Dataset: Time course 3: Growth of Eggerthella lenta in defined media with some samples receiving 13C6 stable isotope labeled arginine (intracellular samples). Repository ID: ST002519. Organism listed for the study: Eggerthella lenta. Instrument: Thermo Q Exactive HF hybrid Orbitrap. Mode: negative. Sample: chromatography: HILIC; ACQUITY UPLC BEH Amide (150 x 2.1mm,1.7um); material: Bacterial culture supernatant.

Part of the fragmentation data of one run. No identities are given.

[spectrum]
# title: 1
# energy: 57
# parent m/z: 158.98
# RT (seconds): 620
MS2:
130.98 100 | 102.99 60 | 61.99 20 | 99.93 11 | 116.93 9
131.98 5 | 158.98 5 | 159.09 4 | 57.02 4 | 69.50 4
97.93 4 | 68.80 3

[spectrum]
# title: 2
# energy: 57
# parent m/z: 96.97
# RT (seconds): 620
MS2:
78.96 100 | 96.96 33 | 96.97 11 | 79.96 6

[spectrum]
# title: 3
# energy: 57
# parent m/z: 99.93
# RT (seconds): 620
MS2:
99.93 100 | 58.94 2 | 52.62 2 | 71.68 1 | 66.33 1

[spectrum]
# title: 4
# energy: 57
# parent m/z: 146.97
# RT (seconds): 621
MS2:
61.99 100 | 123.95 5 | 102.95 3

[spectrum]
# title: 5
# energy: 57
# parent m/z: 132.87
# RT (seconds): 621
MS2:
132.87 100 | 133.07 5 | 97.62 3 | 85.15 3

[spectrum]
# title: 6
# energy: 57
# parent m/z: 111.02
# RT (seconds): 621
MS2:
111.02 100 | 76.06 19 | 56.12 16

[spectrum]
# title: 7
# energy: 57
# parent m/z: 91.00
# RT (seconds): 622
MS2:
72.42 100 | 85.35 96 | 55.11 89

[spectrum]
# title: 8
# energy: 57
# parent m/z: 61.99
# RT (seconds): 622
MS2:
61.99 100

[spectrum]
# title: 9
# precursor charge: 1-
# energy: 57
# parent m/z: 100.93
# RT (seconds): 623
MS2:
100.93 100 | 100.95 28 | 100.93 28 | 100.90 20 | 55.91 17

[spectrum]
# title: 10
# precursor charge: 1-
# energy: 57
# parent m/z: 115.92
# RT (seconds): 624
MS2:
99.93 100 | 98.02 45 | 73.03 35 | 72.05 26 | 116.04 23
115.92 23 | 116.07 22 | 116.03 9 | 99.01 8 | 88.04 8
69.24 3 | 57.84 3 | 79.60 3

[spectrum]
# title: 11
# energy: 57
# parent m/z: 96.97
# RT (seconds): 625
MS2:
78.96 100 | 96.96 32 | 96.97 13 | 79.96 6

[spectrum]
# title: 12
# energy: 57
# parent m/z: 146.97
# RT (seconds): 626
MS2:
61.99 100 | 123.95 4 | 102.95 3 | 87.93 2

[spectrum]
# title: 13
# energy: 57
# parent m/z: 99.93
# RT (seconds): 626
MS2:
99.93 100 | 81.52 2 | 71.87 2

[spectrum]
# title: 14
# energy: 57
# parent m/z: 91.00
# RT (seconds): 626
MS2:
61.41 100

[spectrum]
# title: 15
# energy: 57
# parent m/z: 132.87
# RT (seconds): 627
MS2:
132.87 100 | 92.00 4 | 74.46 3 | 52.31 3 | 100.06 3
118.43 3 | 53.03 3 | 61.74 3 | 55.96 3 | 83.11 3
51.42 3 | 76.83 2

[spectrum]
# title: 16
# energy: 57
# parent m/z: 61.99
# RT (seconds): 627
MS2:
61.99 100

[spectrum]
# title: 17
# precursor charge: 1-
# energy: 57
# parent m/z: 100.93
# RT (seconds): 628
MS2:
100.93 100 | 100.90 57 | 100.93 26 | 91.73 23 | 100.95 23
71.31 22 | 50.62 19 | 79.94 19

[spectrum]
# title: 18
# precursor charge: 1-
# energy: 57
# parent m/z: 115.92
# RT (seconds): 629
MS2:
99.93 100 | 98.02 45 | 73.03 30 | 72.05 29 | 116.07 24
116.04 22 | 115.92 19 | 116.03 11 | 89.01 5 | 67.82 5
104.13 4 | 58.62 3

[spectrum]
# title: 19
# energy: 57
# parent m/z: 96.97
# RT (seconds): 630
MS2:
78.96 100 | 96.96 25 | 96.97 12 | 79.96 6

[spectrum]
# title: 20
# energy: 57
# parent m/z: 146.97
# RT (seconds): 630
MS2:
61.99 100 | 102.95 6 | 123.95 6 | 87.93 3

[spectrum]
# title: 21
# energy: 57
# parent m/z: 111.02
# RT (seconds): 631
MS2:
111.02 100 | 57.44 21 | 75.79 20 | 63.33 18

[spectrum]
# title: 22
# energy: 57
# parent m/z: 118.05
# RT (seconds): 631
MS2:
117.93 100 | 100.93 47 | 74.02 28 | 72.01 22 | 74.03 19
118.03 13 | 118.05 11 | 73.03 11 | 78.28 7 | 106.35 6
110.66 6 | 51.40 6

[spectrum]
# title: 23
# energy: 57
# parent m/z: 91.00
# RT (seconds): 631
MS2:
72.96 100 | 78.94 81 | 73.15 80

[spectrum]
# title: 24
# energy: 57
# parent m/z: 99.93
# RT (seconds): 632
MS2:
99.93 100 | 64.82 3 | 50.48 2 | 80.70 2

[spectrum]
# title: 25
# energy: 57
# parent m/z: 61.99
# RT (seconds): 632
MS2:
61.99 100

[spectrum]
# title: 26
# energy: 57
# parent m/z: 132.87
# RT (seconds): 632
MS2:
132.87 100 | 133.07 3 | 94.59 2 | 98.00 2 | 51.69 2
91.75 2 | 68.36 2 | 54.18 2

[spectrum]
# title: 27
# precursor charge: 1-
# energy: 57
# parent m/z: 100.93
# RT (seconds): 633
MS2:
100.93 100 | 100.90 49 | 81.75 22 | 91.34 20 | 92.81 20
81.08 20

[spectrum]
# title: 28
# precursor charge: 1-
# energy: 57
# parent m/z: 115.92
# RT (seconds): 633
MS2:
99.93 100 | 98.02 65 | 73.03 47 | 72.05 41 | 116.07 35
116.04 33 | 115.92 26 | 116.03 13 | 99.01 9 | 89.01 9
88.04 8 | 70.03 7 | 74.02 5 | 50.27 5 | 53.88 5
83.82 4 | 76.42 4 | 55.42 4 | 96.19 4

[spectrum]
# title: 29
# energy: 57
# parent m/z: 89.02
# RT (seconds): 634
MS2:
89.02 100

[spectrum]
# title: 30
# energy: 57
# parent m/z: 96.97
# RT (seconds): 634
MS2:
78.96 100 | 96.96 21 | 96.97 11 | 79.96 5

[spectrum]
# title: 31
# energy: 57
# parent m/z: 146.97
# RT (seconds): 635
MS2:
61.99 100 | 123.95 6 | 102.95 6 | 87.93 3

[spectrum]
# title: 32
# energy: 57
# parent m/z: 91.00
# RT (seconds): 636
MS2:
59.90 100 | 84.33 94 | 91.03 87 | 63.93 81

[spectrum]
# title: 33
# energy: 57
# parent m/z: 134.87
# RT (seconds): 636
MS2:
134.87 100 | 134.89 15 | 99.93 2 | 76.73 2 | 120.38 2
63.08 2 | 63.04 2 | 51.58 1

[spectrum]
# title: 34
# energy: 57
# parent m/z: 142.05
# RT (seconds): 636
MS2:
142.05 100 | 61.45 40

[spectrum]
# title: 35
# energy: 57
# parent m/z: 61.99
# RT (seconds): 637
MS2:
61.99 100

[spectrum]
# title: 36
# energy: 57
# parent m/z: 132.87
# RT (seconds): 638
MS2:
132.87 100 | 87.01 3 | 57.94 2 | 105.84 2 | 72.82 2

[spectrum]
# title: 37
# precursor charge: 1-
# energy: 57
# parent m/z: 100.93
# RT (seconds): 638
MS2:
100.93 100 | 100.90 60 | 62.64 25 | 79.16 24 | 100.96 24
97.08 24 | 56.74 23 | 90.64 23 | 68.75 23 | 72.21 22
84.24 22 | 75.94 22

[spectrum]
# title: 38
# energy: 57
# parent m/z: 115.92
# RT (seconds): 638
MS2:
99.93 100 | 98.02 72 | 73.03 41 | 72.05 38 | 116.07 28
116.04 28 | 115.92 17 | 116.03 11 | 99.01 11 | 89.01 9
88.04 8 | 70.03 4 | 64.84 4 | 81.29 4

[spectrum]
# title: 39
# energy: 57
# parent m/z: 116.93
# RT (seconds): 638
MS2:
116.93 100 | 99.93 71 | 73.03 57 | 117.02 9 | 99.01 6
100.93 3 | 116.90 2

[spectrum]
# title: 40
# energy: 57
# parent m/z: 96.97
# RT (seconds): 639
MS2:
78.96 100 | 96.96 23 | 96.97 12 | 79.96 4
